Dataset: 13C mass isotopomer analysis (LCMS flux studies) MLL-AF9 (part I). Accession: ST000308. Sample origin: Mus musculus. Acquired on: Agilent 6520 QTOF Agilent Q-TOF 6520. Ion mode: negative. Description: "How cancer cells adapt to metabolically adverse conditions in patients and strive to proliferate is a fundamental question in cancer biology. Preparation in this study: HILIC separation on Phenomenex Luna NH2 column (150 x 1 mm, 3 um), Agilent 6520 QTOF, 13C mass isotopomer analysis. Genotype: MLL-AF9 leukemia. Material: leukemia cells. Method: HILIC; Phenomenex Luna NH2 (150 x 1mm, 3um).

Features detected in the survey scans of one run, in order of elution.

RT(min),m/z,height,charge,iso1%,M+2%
27.14,503.090,1.5e3,-,-,-
27.16,249.973,1.6e3,-,-,-
27.16,462.029,1.2e3,-,-,-
27.17,134.893,4.1e3,-,-,-
27.17,531.286,1.3e3,-,-,-
27.19,598.095,1.7e3,-,-,-
27.19,236.173,1.5e3,-,-,-
27.21,661.368,1.3e3,-,-,-
27.22,513.069,2.2e3,1,53,-
27.22,458.232,1.3e3,-,-,-
27.24,345.084,2.8e3,-,-,-
27.24,587.106,1.6e3,-,-,-
27.24,136.890,1.4e3,-,-,-
27.24,388.130,1.3e3,-,-,-
27.26,387.061,4.6e3,1,21,-
27.26,518.147,2.3e3,-,-,-
27.26,348.088,1.7e3,-,-,-
27.27,649.207,2.1e3,-,-,-
27.27,371.084,1.4e3,-,-,-
27.29,651.203,1.3e3,-,-,-
27.31,957.509,5.7e3,2,110,-
27.31,1140.075,1.9e3,-,-,-
27.31,663.456,1.6e3,1,53,-
27.31,559.175,1.3e3,-,-,-
27.31,661.377,1.2e3,-,-,-
27.32,619.431,2.4e3,1,38,25
27.32,537.042,1.6e3,-,-,-
27.32,772.517,1.3e3,-,-,-
27.34,517.264,1.9e3,-,-,-
27.34,224.027,1.8e3,-,-,-
27.36,547.094,5.3e3,1,51,54
27.36,734.497,4.3e3,1,41,-
27.36,483.134,3.5e3,1,43,25
27.36,1140.577,2.4e3,2,99,-
27.36,889.485,1.6e3,-,-,-
27.36,569.095,1.5e3,-,-,-
27.36,493.103,1.5e3,1,52,-
27.36,966.005,1.4e3,1,67,-
27.37,343.084,3.1e3,1,32,-
27.37,943.530,2.9e3,1,56,-
